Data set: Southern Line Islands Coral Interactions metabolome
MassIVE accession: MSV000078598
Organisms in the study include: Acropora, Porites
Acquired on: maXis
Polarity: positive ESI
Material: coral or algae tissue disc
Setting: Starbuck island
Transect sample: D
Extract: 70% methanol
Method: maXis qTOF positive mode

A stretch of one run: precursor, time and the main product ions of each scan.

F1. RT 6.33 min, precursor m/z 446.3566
430.268 10
406.239 11
388.976 11
386.261 11
347.659 16
338.209 14
335.190 12
323.949 11
319.223 11
307.886 11
285.253 10
284.875 10
253.139 11
237.151 10
236.150 100
229.009 12
218.144 16
205.081 11
193.081 12
186.091 11
164.118 11
158.081 10
144.106 12
142.162 10
135.100 12
109.104 10
97.103 10
85.000 16

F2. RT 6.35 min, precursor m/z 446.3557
431.350 11
429.343 17
428.340 28
427.243 11
420.837 11
412.885 12
383.165 13
376.864 12
352.123 10
352.063 12
337.163 13
329.969 10
327.163 12
318.846 10
285.242 15
282.910 13
276.118 10
263.061 10
243.086 11
238.155 12
237.172 12
237.147 19
236.150 100
223.066 11
198.033 13
137.057 11
111.042 10
109.064 11

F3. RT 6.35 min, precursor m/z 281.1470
228.915 39
226.135 41
225.141 40
224.129 100
219.176 57
217.058 39
214.993 37
196.054 34
187.001 33
183.119 33
180.099 38
180.010 52
174.975 35
164.986 42
155.023 33
153.022 48
150.091 43
149.023 34
143.063 41
136.110 38
133.064 73
132.091 39
128.046 45
123.084 41
119.083 39
118.922 34
117.074 34
105.065 37

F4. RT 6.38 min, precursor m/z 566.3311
564.304 20
563.313 56
509.257 17
507.249 100
459.158 15
449.502 20
384.263 15
383.301 16
383.252 26
361.270 16
359.176 20
357.431 15
353.170 20
338.136 15
289.143 15
283.131 15
267.124 31
261.144 18
258.155 17
224.099 17
185.079 17
184.179 18
184.071 17
146.983 43
144.096 16
129.050 17
104.121 16
104.106 32

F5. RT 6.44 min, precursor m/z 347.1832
347.180 100
345.196 11
338.173 9
315.285 7
312.130 7
311.062 10
308.159 8
293.052 16
291.119 11
283.144 8
280.878 7
277.171 7
266.141 26
248.136 7
237.063 7
233.031 9
228.053 9
219.054 13
215.031 7
173.028 8
159.033 9
158.994 24
157.034 8
156.033 32
147.033 13
140.016 7
125.135 10
97.030 8

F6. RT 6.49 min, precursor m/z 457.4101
455.264 37
400.718 26
399.328 51
398.326 62
396.835 22
380.313 70
370.865 26
314.268 41
290.876 22
289.174 26
286.195 43
252.130 26
249.964 23
249.102 23
239.980 22
235.179 22
224.761 22
189.161 24
174.075 30
158.081 100
155.109 22
153.059 28
133.068 24
131.082 23
129.108 22
121.065 22
116.070 62
92.985 25

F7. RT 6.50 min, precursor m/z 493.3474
491.321 13
474.293 14
469.300 11
407.082 12
400.411 11
388.203 10
379.271 11
347.181 15
313.276 28
308.152 11
266.143 11
263.132 10
242.288 19
240.946 12
239.239 27
238.217 10
225.188 12
219.148 11
194.206 10
185.081 15
184.073 100
173.135 10
155.050 12
154.063 12
134.981 21
124.875 10
123.086 10
121.105 11

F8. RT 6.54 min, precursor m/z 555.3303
435.028 2
313.272 5
307.165 6
295.746 2
291.196 4
291.158 2
290.157 18
289.154 100
288.266 3
287.202 2
251.103 2
244.263 2
240.237 3
239.013 2
234.094 6
233.090 25
232.877 2
177.030 7
97.065 2

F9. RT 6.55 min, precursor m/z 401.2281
399.241 18
363.864 18
349.041 17
307.156 29
299.227 21
296.304 19
290.160 31
289.154 100
287.197 17
286.321 20
267.056 16
248.885 17
234.106 24
233.093 52
208.893 17
204.979 16
195.038 19
188.146 16
178.125 21
178.027 18
177.029 17
171.217 18
165.132 16
135.081 17
134.070 22
133.062 16
114.099 16
107.088 18

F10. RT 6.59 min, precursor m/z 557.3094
540.270 14
527.353 10
494.436 10
481.288 9
428.865 9
427.304 9
397.009 11
315.276 9
314.279 14
314.158 10
313.312 9
313.274 100
307.215 8
291.125 8
289.157 27
279.998 12
278.770 10
274.309 9
240.234 18
239.234 78
239.105 10
233.084 8
221.225 8
191.000 16
185.079 10
165.166 9
81.983 10
80.079 10

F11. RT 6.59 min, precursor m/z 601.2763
580.227 59
534.185 61
515.166 61
507.170 63
498.321 69
436.661 59
428.325 62
377.258 100
375.246 59
371.236 70
360.240 56
340.104 69
332.200 69
317.210 56
283.007 61
278.136 65
249.143 63
243.129 63
242.284 61
232.018 70
199.132 68
167.040 55
163.107 55
161.052 56
155.070 65
135.120 62
135.081 68
125.088 59

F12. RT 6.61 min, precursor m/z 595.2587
577.552 41
475.160 33
406.179 34
381.223 32
379.190 41
375.026 36
357.012 67
341.133 31
341.044 31
331.203 31
325.997 37
306.954 33
282.976 100
279.136 39
278.910 38
276.128 38
268.297 34
265.971 34
249.190 45
246.961 34
243.297 35
242.284 68
232.950 31
203.180 37
182.994 32
171.033 42
153.123 37
113.083 31

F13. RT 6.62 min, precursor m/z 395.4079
392.868 28
323.211 32
304.060 32
296.299 28
294.956 27
290.947 31
283.198 35
274.853 55
260.995 42
259.140 36
257.043 32
256.268 27
229.012 35
228.055 27
224.994 43
222.882 27
213.097 30
210.967 30
201.044 33
196.107 31
160.038 37
149.025 28
141.151 33
140.145 100
137.064 43
118.918 39
109.066 36
107.082 36

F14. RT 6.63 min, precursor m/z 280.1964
252.152 12
239.096 12
226.147 13
224.128 100
223.212 13
215.057 12
201.055 12
200.894 11
195.086 22
184.106 11
177.135 17
173.142 15
171.119 13
164.108 11
159.925 14
154.943 13
153.078 12
151.093 11
150.090 12
150.028 11
149.028 19
137.098 13
136.931 13
133.078 11
123.079 11
109.100 14
109.068 14
104.104 22

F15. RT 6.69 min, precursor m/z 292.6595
291.154 76
276.912 35
275.199 71
251.139 42
233.099 47
225.115 45
197.109 53
194.900 38
181.166 54
181.107 47
180.964 51
179.034 34
173.045 34
170.011 42
167.050 48
166.069 45
163.008 45
162.944 85
155.027 36
149.014 49
147.117 35
137.138 37
131.088 38
131.002 100
126.025 42
105.067 35
93.859 35
91.055 37

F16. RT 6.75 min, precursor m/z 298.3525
258.103 30
240.931 37
240.029 35
219.160 35
214.141 27
213.923 31
192.954 27
186.996 34
186.223 100
184.117 38
179.005 25
173.043 41
163.026 27
158.928 26
158.190 67
153.076 29
142.956 28
138.138 30
131.000 32
127.832 37
123.113 30
117.046 42
112.992 26
109.060 30
104.106 38
97.067 28
93.072 27
56.079 27

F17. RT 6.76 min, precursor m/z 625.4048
581.250 36
581.210 45
548.234 38
540.331 33
463.252 32
457.280 38
415.295 33
415.257 33
391.898 33
387.278 34
375.012 37
361.238 44
343.197 34
343.034 100
325.009 35
308.976 31
289.018 33
288.116 39
287.009 32
283.003 37
275.039 37
243.048 31
236.983 35
212.972 33
212.131 39
192.084 33
173.011 35
158.993 33

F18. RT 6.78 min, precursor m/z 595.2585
579.254 21
559.236 19
539.202 19
535.222 27
523.229 23
520.241 36
467.213 21
369.231 41
357.017 30
352.818 21
320.996 23
301.210 21
300.988 37
287.744 20
282.980 100
265.970 19
264.966 72
263.199 30
253.969 21
246.960 24
235.103 23
228.953 23
182.997 27
172.941 21
162.939 20
161.143 25
123.077 20
104.110 19

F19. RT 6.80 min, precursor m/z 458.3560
392.158 10
346.220 9
343.266 27
342.324 11
342.262 100
334.245 10
330.172 9
287.200 15
286.203 63
285.786 11
282.976 9
245.166 9
238.760 10
238.133 10
231.167 9
231.139 11
230.141 37
207.068 11
188.124 10
177.109 9
169.980 10
169.102 9
167.130 9
158.038 14
145.105 10
143.001 12
136.882 15
104.035 12

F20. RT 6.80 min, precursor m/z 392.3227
390.296 29
375.242 30
369.072 27
367.140 22
307.121 21
306.058 24
293.178 23
277.171 26
274.180 31
267.179 21
265.114 22
264.819 29
264.143 23
245.924 25
235.087 24
227.013 23
225.047 27
208.934 21
203.109 28
198.038 23
149.020 100
140.140 21
138.098 26
138.018 26
124.997 30
120.997 26
112.029 27
107.055 34

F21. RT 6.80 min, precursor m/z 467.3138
465.236 40
465.130 61
447.142 56
425.237 41
423.827 50
412.280 43
383.172 40
359.256 100
351.145 47
345.340 40
314.147 42
311.252 51
290.149 47
285.217 63
278.093 46
267.211 55
262.918 44
257.297 40
255.227 41
253.088 42
235.118 40
185.103 48
173.133 45
168.845 41
145.103 64
137.138 41
115.051 76
109.098 84

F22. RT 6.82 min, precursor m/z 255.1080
224.990 27
216.929 27
213.042 32
212.920 30
211.210 33
211.013 32
200.035 29
194.914 25
192.087 30
191.864 29
185.898 32
179.016 32
168.963 40
161.055 29
158.933 50
157.973 25
157.099 25
150.947 100
135.114 28
125.097 34
121.096 30
118.923 27
113.102 25
111.115 33
109.120 29
106.077 27
105.070 37
91.053 29

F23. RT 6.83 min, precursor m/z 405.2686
403.244 68
387.169 73
349.160 68
332.846 83
331.290 87
327.073 73
324.228 72
319.227 77
304.192 100
300.913 73
276.161 65
241.011 85
237.146 72
225.047 68
201.162 75
199.129 68
190.125 73
186.091 77
185.147 80
166.028 77
163.072 98
157.019 75
154.938 68
145.101 77
134.070 77
133.063 80
127.037 73
123.121 72

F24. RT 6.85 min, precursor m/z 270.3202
264.037 59
255.724 56
240.934 52
230.926 46
229.003 62
226.124 54
199.981 49
198.134 79
195.103 65
191.178 59
184.125 71
172.985 63
171.107 100
170.859 65
167.009 78
165.132 46
165.093 60
157.021 76
145.096 86
143.094 73
136.929 67
126.101 59
123.080 48
118.916 65
117.071 60
100.993 70
98.983 71
95.089 62

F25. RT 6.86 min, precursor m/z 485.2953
482.394 21
468.270 21
465.444 21
426.356 22
419.182 36
417.268 19
401.177 40
328.287 26
314.281 34
313.272 100
311.827 24
311.257 19
275.256 25
234.204 25
230.152 22
227.097 24
210.104 21
184.074 35
183.122 22
161.098 21
155.010 23
125.010 21
123.116 44
121.102 21
118.922 19
112.997 19
104.108 27
98.987 26

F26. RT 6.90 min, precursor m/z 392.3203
390.267 48
377.908 38
373.875 40
373.152 34
336.297 48
318.104 45
312.696 54
301.103 56
284.089 55
278.169 38
277.260 34
226.049 38
222.169 36
211.161 35
210.976 44
209.078 40
193.023 42
161.093 35
156.030 45
149.024 100
147.032 49
145.187 33
131.084 36
131.002 38
126.098 33
109.066 39
107.086 43
105.067 33

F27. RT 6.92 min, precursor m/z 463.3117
446.318 51
445.291 100
444.260 52
444.197 61
437.174 52
397.156 54
383.165 51
365.168 71
350.131 50
349.242 45
349.170 57
300.920 61
296.164 43
291.235 54
271.124 54
267.154 45
265.147 77
255.192 45
243.092 49
237.195 43
232.073 41
227.178 67
219.183 57
209.129 44
199.110 54
185.009 41
119.087 98
111.115 55

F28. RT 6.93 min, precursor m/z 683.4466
623.208 64
589.179 97
578.431 90
559.475 98
515.185 57
513.122 65
466.209 65
458.872 68
434.830 60
427.206 62
422.955 71
419.176 100
410.893 57
409.193 83
407.186 59
406.215 86
391.240 60
366.138 59
359.232 60
356.232 60
317.178 57
278.202 60
254.998 67
244.939 59
233.129 73
229.054 86
107.082 67
49.921 62

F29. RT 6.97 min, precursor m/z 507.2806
505.360 35
505.326 42
504.363 34
477.519 19
450.199 24
437.219 21
389.165 21
343.951 22
341.159 19
334.854 26
313.273 99
295.100 24
284.163 21
278.133 22
274.899 22
263.090 21
238.121 20
229.048 20
227.052 20
196.038 23
196.008 22
195.002 100
184.075 55
176.992 76
127.077 22
120.962 21
115.036 19
104.109 23

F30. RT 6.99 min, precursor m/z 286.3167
284.329 61
261.922 18
257.186 15
230.206 18
214.946 17
209.052 17
207.016 15
190.996 15
177.008 16
176.942 17
162.995 16
153.005 18
149.015 53
145.105 16
139.117 16
131.002 100
129.963 19
128.021 17
123.082 23
119.014 18
112.122 15
110.977 20
110.012 24
105.856 16
97.991 16
97.032 22
82.876 18
53.080 15

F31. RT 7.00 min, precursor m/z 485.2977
485.300 19
428.857 23
419.182 25
404.824 19
399.153 17
365.236 22
363.219 18
353.196 18
314.274 29
313.269 100
310.847 18
305.129 18
276.128 21
266.968 16
266.139 21
257.263 18
255.154 20
239.250 22
233.856 16
223.161 20
220.934 20
193.085 34
160.122 21
155.006 37
151.107 20
123.044 18
119.089 16
109.106 21

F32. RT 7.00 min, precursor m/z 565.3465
565.339 100
562.369 21
547.227 17
528.282 16
496.124 17
449.308 18
449.203 21
438.023 22
430.929 18
392.331 18
355.230 19
333.201 19
318.146 17
293.169 19
291.218 18
291.157 22
289.208 19
289.160 20
271.320 16
270.317 41
255.160 19
205.079 16
179.104 17
165.093 31
159.123 22
158.962 21
135.021 17
104.104 26

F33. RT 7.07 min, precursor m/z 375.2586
373.172 45
348.249 51
325.164 55
322.896 56
295.090 58
289.140 72
275.216 58
275.137 44
261.147 46
246.183 56
240.968 46
227.992 51
206.084 52
198.125 45
192.996 52
185.079 52
184.893 51
177.019 56
150.953 61
142.975 49
135.123 42
125.057 55
122.072 75
121.096 100
121.026 46
119.087 46
109.100 58
107.084 48

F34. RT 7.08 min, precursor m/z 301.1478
289.966 41
284.277 40
258.269 35
253.076 36
217.060 40
202.134 36
195.918 37
184.111 44
179.005 35
169.065 48
167.017 44
160.992 43
158.995 39
152.985 32
149.046 34
149.012 64
136.989 40
133.067 45
131.001 100
127.023 32
123.086 44
120.029 37
112.993 35
105.071 41
102.924 34
98.975 47
97.026 41
79.959 48

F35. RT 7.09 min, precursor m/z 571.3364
536.308 11
519.077 11
484.345 11
433.954 11
403.263 11
385.060 14
349.186 11
340.214 11
305.209 11
302.148 12
301.143 100
300.230 11
299.145 11
295.187 12
295.143 13
294.174 30
293.216 14
293.171 74
291.226 19
279.152 15
271.321 21
258.980 14
254.144 10
247.202 17
232.898 11
204.980 13
133.081 11
131.070 12

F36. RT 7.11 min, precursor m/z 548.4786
531.232 5
447.273 5
440.091 6
439.307 5
411.212 6
359.195 6
343.161 6
339.291 5
315.210 6
306.135 6
303.120 5
293.171 11
291.235 10
279.153 5
278.189 5
271.320 14
271.157 6
270.315 100
236.160 11
222.154 6
221.112 5
196.077 6
184.080 5
183.105 5
156.944 6
147.083 9
133.088 14
95.013 5

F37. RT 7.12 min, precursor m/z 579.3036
577.377 17
533.207 14
491.358 18
477.165 15
444.134 15
383.153 15
379.128 14
377.181 15
349.168 14
302.143 35
301.180 20
301.140 100
293.170 15
282.123 17
270.312 39
268.238 16
252.054 14
239.179 19
227.136 15
226.989 18
221.154 24
207.140 14
171.119 15
166.090 15
165.092 15
164.914 14
153.051 15
131.079 14

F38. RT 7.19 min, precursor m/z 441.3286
439.311 30
426.248 31
404.812 35
346.917 34
333.090 30
331.234 33
331.212 69
328.178 33
276.006 31
268.156 30
266.130 31
265.137 32
250.190 38
249.127 30
248.139 35
247.199 34
231.052 31
217.064 34
205.987 37
202.117 32
173.077 30
171.126 40
167.099 43
165.089 100
150.946 31
129.065 30
123.040 29
78.957 31

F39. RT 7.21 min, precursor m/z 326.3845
309.151 22
305.922 26
273.192 24
270.884 24
261.114 21
238.939 26
231.001 27
219.180 37
219.018 25
215.252 28
202.009 24
195.075 32
193.099 31
191.177 24
187.226 33
186.222 100
184.229 36
184.203 47
174.136 24
165.995 20
162.013 29
161.017 22
152.950 27
149.132 21
147.114 22
119.089 27
107.086 22
107.047 23

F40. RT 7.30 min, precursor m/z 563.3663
561.389 5
561.334 4
535.226 3
487.381 3
463.257 3
461.092 4
401.272 6
391.213 3
375.237 3
365.312 3
349.186 3
326.346 4
311.201 4
297.258 3
295.180 7
294.174 28
293.173 100
291.229 6
291.140 4
286.314 4
286.122 3
207.102 3
181.050 5
179.029 3
176.995 3
171.082 4
152.075 4
149.074 3

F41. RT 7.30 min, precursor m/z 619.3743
619.367 7
511.190 4
461.365 4
459.239 4
457.283 6
399.245 4
395.298 4
392.320 4
384.260 4
365.662 4
365.179 4
351.178 5
350.183 34
349.177 100
347.255 5
323.111 5
309.134 4
297.242 4
294.170 12
293.172 28
291.222 5
277.221 4
234.121 4
218.830 4
197.014 5
158.101 5
157.101 5
121.098 4

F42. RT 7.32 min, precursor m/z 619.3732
604.342 6
559.234 6
505.208 9
468.213 6
431.408 6
431.209 6
390.197 7
379.210 6
377.192 6
376.327 7
355.297 7
352.264 6
351.208 10
351.154 6
350.180 35
349.177 100
301.210 6
294.176 15
293.171 46
291.230 7
260.157 6
255.074 7
251.129 6
244.888 8
209.841 6
207.134 6
194.119 8
139.113 6

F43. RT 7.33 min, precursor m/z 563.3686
563.371 30
561.364 18
504.332 12
452.930 17
431.203 17
403.243 14
377.865 12
371.232 12
351.007 12
349.160 13
340.857 12
325.160 15
323.698 15
321.235 14
297.243 13
294.175 45
293.175 100
290.217 15
288.923 13
278.999 15
277.111 13
267.082 13
235.946 14
229.012 13
221.165 14
200.147 12
181.080 17
140.079 12

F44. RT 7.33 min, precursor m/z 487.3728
485.278 60
448.852 56
437.190 56
434.676 55
416.816 66
406.246 56
389.282 53
365.259 74
363.822 55
337.130 52
322.935 55
321.895 68
304.139 68
304.014 61
301.856 53
298.350 71
297.158 53
285.150 51
225.071 68
218.850 52
208.985 52
203.234 55
176.072 56
163.145 61
150.943 57
147.080 100
140.062 61
133.005 62

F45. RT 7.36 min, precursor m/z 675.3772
673.414 10
641.283 11
561.194 11
551.191 12
504.824 11
440.128 10
409.252 13
391.177 10
389.270 10
387.160 10
375.358 11
374.826 10
362.286 11
352.291 10
350.186 20
349.177 100
333.231 11
333.100 11
320.109 11
297.240 15
289.214 11
266.058 17
255.211 10
237.176 12
216.917 9
183.135 11
133.083 12
109.064 12

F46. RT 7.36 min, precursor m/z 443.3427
387.094 75
382.206 73
378.287 78
373.202 75
364.209 71
350.213 85
342.199 71
335.856 69
320.219 71
306.107 83
305.216 78
297.216 88
277.194 83
261.144 75
249.008 73
219.215 69
213.051 83
211.094 63
209.080 83
186.137 69
183.062 100
182.123 73
165.088 66
133.099 66
133.062 68
109.089 92
97.061 75
44.961 69

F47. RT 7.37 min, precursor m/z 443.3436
440.772 87
411.297 75
385.271 68
383.219 75
362.249 94
333.217 100
331.051 72
330.194 83
330.056 83
294.177 74
293.175 74
293.147 75
287.153 79
247.093 83
233.038 66
208.143 85
201.123 70
197.081 94
183.032 66
165.092 66
152.105 75
151.867 66
149.059 72
143.108 72
131.084 75
127.052 74
125.095 75
115.000 85

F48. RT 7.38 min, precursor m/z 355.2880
353.162 37
351.186 50
338.385 38
325.146 51
307.080 56
304.897 46
298.312 71
282.317 100
270.106 38
262.186 47
242.248 46
218.871 54
204.886 68
200.130 54
184.030 47
182.115 71
178.170 51
167.140 63
166.143 47
165.109 54
165.022 59
158.096 56
141.023 53
139.138 16
125.097 62
119.080 72
118.073 57
96.089 57

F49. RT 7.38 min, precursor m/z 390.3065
388.387 46
364.867 32
345.144 32
338.894 44
325.189 34
306.302 44
302.216 35
289.208 33
287.120 54
280.054 32
279.123 36
277.141 32
276.171 36
276.115 34
264.169 39
250.953 37
244.126 54
235.097 35
219.098 33
204.114 37
189.103 33
189.034 35
184.073 43
182.086 64
177.122 33
151.110 35
149.026 100
99.989 47

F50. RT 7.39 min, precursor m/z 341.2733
324.368 71
305.954 45
300.237 47
294.140 46
280.121 40
279.881 58
265.147 52
240.264 43
207.099 55
199.109 49
197.006 44
194.902 50
192.899 59
191.177 44
182.099 53
173.129 46
153.019 55
151.127 50
145.096 50
139.101 41
138.133 49
137.136 39
136.119 39
133.065 100
119.100 48
119.084 81
118.941 42
106.090 48

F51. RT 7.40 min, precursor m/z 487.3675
487.362 100
485.203 22
445.242 14
439.248 16
425.225 15
419.311 17
419.179 20
389.796 20
375.833 13
350.194 14
339.953 16
333.064 15
331.174 19
303.140 15
303.085 18
295.079 18
278.132 17
270.076 17
262.260 16
261.119 15
227.100 24
221.111 20
214.132 13
213.123 16
176.077 17
151.071 18
147.116 17
117.097 13
